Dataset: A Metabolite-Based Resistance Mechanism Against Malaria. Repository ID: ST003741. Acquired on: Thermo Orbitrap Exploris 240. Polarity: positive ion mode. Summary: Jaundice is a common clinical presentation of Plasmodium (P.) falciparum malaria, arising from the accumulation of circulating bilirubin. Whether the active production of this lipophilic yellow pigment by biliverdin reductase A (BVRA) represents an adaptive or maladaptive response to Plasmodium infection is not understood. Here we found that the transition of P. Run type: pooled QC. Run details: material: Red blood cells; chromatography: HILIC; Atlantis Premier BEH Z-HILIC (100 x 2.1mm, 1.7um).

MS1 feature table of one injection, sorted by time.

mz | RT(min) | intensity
843.110 | 16.36 | 2.5e5
837.887 | 16.36 | 2.4e5
837.443 | 16.36 | 2.2e5
837.054 | 16.36 | 2.0e5
98.981 | 16.36 | 1.2e5
838.832 | 16.38 | 5.3e5
842.222 | 16.38 | 4.6e5
798.999 | 16.38 | 4.2e5
839.665 | 16.38 | 3.2e5
843.276 | 16.38 | 3.1e5
887.289 | 16.38 | 2.9e5
847.108 | 16.38 | 2.3e5
886.703 | 16.38 | 2.3e5
757.951 | 16.38 | 1.6e5
795.789 | 16.38 | 1.4e5
762.449 | 16.38 | 1.3e5
93.507 | 16.38 | 1.0e5
850.337 | 16.39 | 5.8e5
889.527 | 16.39 | 3.9e5
759.998 | 16.39 | 3.1e5
858.282 | 16.39 | 3.1e5
802.419 | 16.39 | 3.0e5
896.643 | 16.39 | 2.8e5
760.198 | 16.39 | 2.2e5
688.502 | 16.39 | 1.9e5
845.995 | 16.39 | 1.8e5
890.176 | 16.39 | 1.5e5
806.053 | 16.39 | 1.2e5
844.719 | 16.41 | 5.5e5
844.551 | 16.41 | 4.8e5
888.233 | 16.41 | 3.8e5
896.467 | 16.41 | 3.4e5
839.722 | 16.41 | 2.7e5
894.407 | 16.41 | 2.6e5
798.893 | 16.41 | 2.1e5
802.102 | 16.41 | 1.8e5
858.560 | 16.41 | 1.8e5
894.466 | 16.41 | 1.5e5
759.897 | 16.41 | 1.2e5
721.479 | 16.42 | 4.5e5
755.099 | 16.42 | 3.2e5
802.471 | 16.42 | 2.7e5
887.175 | 16.42 | 2.0e5
888.469 | 16.42 | 2.0e5
890.293 | 16.42 | 1.8e5
850.614 | 16.42 | 1.8e5
888.940 | 16.42 | 1.8e5
793.419 | 16.42 | 1.6e5
721.335 | 16.44 | 5.8e5
794.103 | 16.44 | 4.7e5
721.431 | 16.44 | 4.6e5
760.048 | 16.44 | 3.4e5
758.750 | 16.44 | 2.9e5
795.421 | 16.44 | 2.8e5
857.268 | 16.44 | 2.8e5
839.443 | 16.44 | 2.7e5
794.156 | 16.44 | 2.6e5
813.161 | 16.44 | 2.3e5
756.299 | 16.44 | 2.1e5
794.314 | 16.44 | 1.8e5
305.303 | 16.44 | 1.1e5
756.400 | 16.46 | 2.9e5
837.499 | 16.46 | 2.6e5
857.168 | 16.46 | 2.3e5
795.948 | 16.46 | 2.1e5
805.688 | 16.47 | 3.5e5
796.526 | 16.47 | 3.4e5
759.703 | 16.47 | 3.1e5
839.610 | 16.47 | 2.4e5
723.383 | 16.47 | 2.4e5
759.050 | 16.47 | 2.1e5
858.392 | 16.47 | 2.1e5
800.683 | 16.47 | 1.7e5
797.528 | 16.49 | 6.2e5
795.000 | 16.49 | 3.9e5
842.166 | 16.49 | 3.8e5
799.945 | 16.49 | 3.8e5
795.052 | 16.49 | 3.4e5
756.950 | 16.49 | 3.4e5
723.144 | 16.49 | 2.9e5
839.331 | 16.49 | 2.1e5
896.406 | 16.49 | 1.8e5
723.240 | 16.50 | 4.3e5
850.280 | 16.50 | 3.8e5
688.548 | 16.50 | 2.4e5
798.790 | 16.50 | 2.4e5
802.208 | 16.50 | 2.2e5
755.150 | 16.50 | 2.2e5
813.216 | 16.50 | 2.1e5
802.525 | 16.50 | 2.1e5
889.350 | 16.50 | 2.0e5
794.211 | 16.50 | 1.8e5
887.468 | 16.50 | 1.8e5
88.586 | 16.50 | 1.6e5
72.081 | 16.50 | 1.5e5
779.883 | 16.50 | 1.2e5
800.102 | 16.52 | 4.1e5
896.702 | 16.52 | 2.8e5
858.504 | 16.52 | 1.9e5
759.602 | 16.53 | 5.3e5
844.108 | 16.53 | 4.4e5
756.501 | 16.53 | 2.6e5
804.734 | 16.53 | 1.5e5
843.110 | 16.55 | 3.2e5
885.407 | 16.55 | 2.3e5
756.600 | 16.55 | 1.9e5
759.799 | 16.55 | 1.7e5
802.418 | 16.56 | 3.1e5
840.889 | 16.56 | 2.9e5
837.163 | 16.56 | 2.1e5
757.752 | 16.56 | 1.8e5
793.102 | 16.56 | 1.7e5
805.686 | 16.56 | 1.7e5
763.397 | 16.56 | 1.7e5
888.527 | 16.56 | 1.6e5
845.942 | 16.56 | 1.5e5
838.441 | 16.56 | 1.5e5
793.208 | 16.58 | 2.7e5
723.479 | 16.58 | 2.4e5
838.387 | 16.58 | 2.3e5
838.500 | 16.58 | 2.0e5
803.315 | 16.58 | 1.9e5
760.399 | 16.58 | 1.8e5
721.574 | 16.58 | 1.7e5
802.575 | 16.58 | 1.7e5
796.369 | 16.59 | 4.7e5
756.551 | 16.59 | 3.3e5
798.947 | 16.59 | 2.7e5
793.946 | 16.59 | 2.6e5
805.478 | 16.59 | 2.5e5
795.737 | 16.59 | 1.8e5
895.288 | 16.59 | 1.7e5
895.348 | 16.59 | 1.6e5
843.388 | 16.61 | 4.8e5
850.226 | 16.61 | 4.1e5
841.999 | 16.61 | 4.1e5
758.151 | 16.61 | 2.7e5
840.166 | 16.61 | 2.7e5
840.833 | 16.61 | 2.6e5
887.527 | 16.61 | 2.5e5
837.829 | 16.61 | 1.9e5
886.585 | 16.61 | 1.9e5
842.999 | 16.62 | 4.0e5
762.097 | 16.62 | 3.1e5
800.995 | 16.62 | 2.9e5
757.701 | 16.62 | 2.1e5
843.219 | 16.62 | 1.5e5
891.705 | 16.64 | 3.4e5
890.116 | 16.64 | 3.2e5
848.217 | 16.64 | 3.0e5
858.226 | 16.64 | 2.7e5
802.313 | 16.64 | 2.5e5
848.329 | 16.64 | 1.8e5
760.350 | 16.66 | 3.4e5
795.420 | 16.66 | 3.3e5
894.114 | 16.66 | 3.2e5
896.761 | 16.66 | 2.6e5
845.552 | 16.66 | 2.5e5
794.629 | 16.66 | 2.5e5
722.239 | 16.66 | 2.5e5
116.070 | 16.66 | 1.5e5
758.601 | 16.67 | 4.8e5
894.291 | 16.67 | 3.9e5
846.608 | 16.67 | 3.1e5
850.052 | 16.67 | 3.0e5
760.548 | 16.67 | 2.9e5
723.192 | 16.67 | 2.8e5
885.689 | 16.67 | 2.8e5
888.350 | 16.67 | 2.8e5
795.259 | 16.67 | 2.2e5
845.661 | 16.67 | 2.1e5
851.388 | 16.67 | 2.1e5
801.417 | 16.67 | 2.1e5
756.649 | 16.67 | 2.1e5
798.738 | 16.67 | 1.9e5
798.842 | 16.67 | 1.8e5
845.054 | 16.69 | 5.6e5
800.578 | 16.69 | 4.9e5
796.106 | 16.69 | 4.7e5
893.586 | 16.69 | 4.5e5
800.525 | 16.69 | 4.4e5
847.495 | 16.69 | 2.7e5
889.409 | 16.69 | 2.5e5
848.774 | 16.69 | 2.5e5
803.628 | 16.69 | 1.7e5
804.312 | 16.69 | 1.6e5
893.527 | 16.70 | 5.4e5
758.451 | 16.70 | 5.3e5
758.300 | 16.70 | 5.2e5
798.632 | 16.70 | 5.2e5
849.161 | 16.70 | 4.6e5
797.685 | 16.70 | 4.3e5
846.219 | 16.70 | 3.7e5
758.700 | 16.70 | 3.5e5
844.887 | 16.70 | 3.1e5
794.104 | 16.70 | 2.9e5
892.587 | 16.70 | 2.9e5
889.468 | 16.70 | 2.7e5
849.054 | 16.70 | 2.6e5
758.100 | 16.70 | 2.3e5
804.259 | 16.70 | 2.0e5
795.313 | 16.70 | 2.0e5
899.173 | 16.70 | 1.6e5
155.030 | 16.72 | 5.8e5
128.019 | 16.72 | 5.3e5
845.274 | 16.72 | 5.0e5
838.221 | 16.72 | 4.4e5
893.702 | 16.72 | 4.4e5
228.195 | 16.72 | 4.3e5
241.999 | 16.72 | 4.3e5
847.275 | 16.72 | 3.8e5
806.734 | 16.72 | 3.3e5
801.893 | 16.72 | 3.3e5
760.699 | 16.72 | 3.2e5
838.331 | 16.72 | 2.9e5
761.649 | 16.72 | 2.9e5
846.496 | 16.72 | 2.8e5
839.553 | 16.72 | 2.8e5
889.233 | 16.72 | 2.2e5
806.630 | 16.72 | 2.2e5
898.937 | 16.72 | 2.1e5
895.937 | 16.72 | 2.1e5
858.337 | 16.72 | 1.8e5
804.575 | 16.72 | 1.8e5
843.999 | 16.73 | 5.6e5
758.550 | 16.73 | 5.6e5
223.989 | 16.73 | 5.2e5
845.165 | 16.73 | 5.1e5
800.682 | 16.73 | 5.0e5
799.789 | 16.73 | 4.8e5
760.649 | 16.73 | 3.5e5
888.115 | 16.73 | 3.4e5
805.422 | 16.73 | 3.1e5
801.523 | 16.73 | 3.1e5
894.468 | 16.73 | 3.0e5
337.969 | 16.73 | 2.8e5
848.888 | 16.73 | 2.8e5
839.331 | 16.73 | 2.8e5
895.995 | 16.73 | 2.5e5
890.177 | 16.73 | 2.4e5
759.752 | 16.73 | 2.4e5
848.941 | 16.73 | 2.3e5
851.884 | 16.73 | 2.1e5
309.974 | 16.73 | 1.7e5
887.054 | 16.73 | 1.7e5
891.763 | 16.75 | 4.6e5
894.642 | 16.75 | 3.5e5
801.734 | 16.75 | 3.3e5
851.665 | 16.75 | 3.0e5
894.762 | 16.75 | 2.8e5
890.235 | 16.75 | 2.6e5
793.841 | 16.75 | 2.6e5
839.943 | 16.75 | 2.3e5
192.062 | 16.75 | 2.1e5
837.051 | 16.75 | 2.0e5
849.329 | 16.75 | 1.8e5
799.683 | 16.76 | 5.1e5
894.703 | 16.76 | 4.7e5
844.664 | 16.76 | 4.7e5
798.684 | 16.76 | 4.7e5
844.053 | 16.76 | 4.7e5
842.944 | 16.76 | 4.3e5
839.775 | 16.76 | 4.1e5
799.735 | 16.76 | 3.7e5
800.841 | 16.76 | 2.8e5
801.470 | 16.76 | 2.8e5
891.645 | 16.76 | 2.6e5
847.995 | 16.76 | 2.3e5
838.554 | 16.76 | 2.3e5
837.164 | 16.76 | 2.0e5
889.880 | 16.78 | 6.0e5
891.528 | 16.78 | 4.2e5
844.831 | 16.78 | 3.6e5
805.635 | 16.78 | 3.6e5
794.789 | 16.78 | 3.6e5
796.000 | 16.78 | 3.4e5
846.385 | 16.78 | 3.4e5
760.599 | 16.78 | 2.9e5
888.643 | 16.78 | 2.9e5
837.442 | 16.78 | 2.7e5
723.383 | 16.78 | 2.6e5
886.349 | 16.78 | 2.1e5
848.049 | 16.78 | 2.0e5
803.207 | 16.78 | 1.6e5
893.351 | 16.79 | 6.1e5
758.651 | 16.79 | 5.2e5
840.722 | 16.79 | 5.1e5
721.097 | 16.79 | 4.8e5
796.106 | 16.79 | 4.4e5
843.332 | 16.79 | 4.2e5
841.946 | 16.79 | 3.8e5
759.701 | 16.79 | 3.5e5
795.210 | 16.79 | 3.4e5
803.103 | 16.79 | 3.2e5
795.000 | 16.79 | 3.0e5
846.442 | 16.79 | 3.0e5
722.477 | 16.79 | 2.7e5
721.479 | 16.79 | 2.5e5
851.549 | 16.79 | 2.5e5
794.526 | 16.79 | 2.4e5
758.200 | 16.81 | 3.6e5
758.250 | 16.81 | 3.5e5
850.168 | 16.81 | 2.9e5
839.999 | 16.81 | 2.9e5
889.586 | 16.81 | 2.8e5
758.801 | 16.81 | 2.7e5
803.577 | 16.81 | 2.7e5
843.276 | 16.81 | 2.6e5
843.053 | 16.81 | 2.5e5
839.222 | 16.81 | 2.3e5
803.784 | 16.81 | 1.8e5
801.945 | 16.81 | 1.7e5
897.758 | 16.81 | 1.5e5
765.404 | 16.83 | 3.6e5
839.610 | 16.83 | 3.3e5
848.720 | 16.83 | 2.8e5
795.634 | 16.83 | 2.3e5
886.410 | 16.83 | 1.8e5
847.885 | 16.83 | 1.8e5
805.841 | 16.83 | 1.5e5
837.998 | 16.84 | 3.9e5
794.052 | 16.84 | 3.3e5
796.578 | 16.84 | 3.0e5
894.822 | 16.84 | 2.9e5
887.291 | 16.84 | 2.6e5
756.500 | 16.84 | 2.3e5
886.232 | 16.84 | 2.0e5
845.495 | 16.84 | 1.6e5
839.055 | 16.86 | 6.1e5
888.940 | 16.86 | 3.5e5
846.997 | 16.86 | 2.8e5
858.393 | 16.86 | 2.2e5
889.411 | 16.86 | 1.7e5
857.567 | 16.86 | 1.7e5
847.219 | 16.86 | 1.5e5
897.641 | 16.86 | 1.2e5
797.947 | 16.87 | 5.6e5
840.833 | 16.87 | 4.2e5
844.053 | 16.87 | 4.0e5
839.721 | 16.87 | 3.4e5
759.898 | 16.87 | 3.0e5
802.419 | 16.87 | 2.9e5
795.945 | 16.87 | 2.8e5
794.210 | 16.87 | 2.5e5
721.526 | 16.87 | 2.5e5
759.151 | 16.87 | 2.0e5
895.463 | 16.87 | 1.6e5
188.128 | 16.87 | 1.4e5
805.741 | 16.89 | 2.8e5
795.893 | 16.89 | 2.5e5
756.351 | 16.89 | 2.2e5
846.164 | 16.90 | 3.0e5
723.144 | 16.90 | 2.6e5
722.191 | 16.90 | 2.0e5
845.549 | 16.90 | 1.8e5
801.416 | 16.90 | 1.5e5
184.073 | 16.90 | 1.4e5
759.251 | 16.92 | 4.1e5
837.219 | 16.92 | 3.4e5
759.651 | 16.92 | 3.3e5
756.601 | 16.92 | 2.8e5
802.208 | 16.92 | 2.2e5
840.055 | 16.92 | 2.1e5
801.365 | 16.92 | 2.1e5
794.104 | 16.92 | 1.9e5
848.328 | 16.92 | 1.8e5
88.574 | 16.92 | 1.7e5
759.301 | 16.93 | 5.8e5
891.470 | 16.93 | 3.5e5
796.526 | 16.93 | 2.9e5
760.048 | 16.93 | 2.9e5
847.052 | 16.93 | 2.7e5
798.893 | 16.93 | 2.6e5
805.581 | 16.93 | 2.4e5
837.332 | 16.93 | 2.1e5
886.230 | 16.93 | 1.3e5
844.385 | 16.95 | 5.4e5
888.291 | 16.95 | 2.6e5
802.366 | 16.95 | 2.6e5
795.052 | 16.95 | 2.6e5
802.262 | 16.95 | 2.4e5
845.439 | 16.95 | 1.9e5
688.548 | 16.95 | 1.7e5
762.246 | 16.95 | 1.6e5
131.118 | 16.95 | 1.2e5
844.273 | 16.96 | 3.9e5
840.166 | 16.96 | 3.9e5
837.942 | 16.96 | 3.6e5
840.889 | 16.96 | 2.9e5
858.282 | 16.96 | 1.6e5
888.997 | 16.96 | 1.5e5
305.303 | 16.96 | 1.2e5
850.447 | 16.98 | 3.6e5
893.057 | 16.98 | 3.4e5
799.000 | 16.98 | 3.2e5
886.526 | 16.98 | 2.1e5
794.526 | 16.98 | 1.9e5
721.431 | 17.00 | 4.3e5
723.288 | 17.00 | 4.1e5
794.631 | 17.00 | 3.6e5
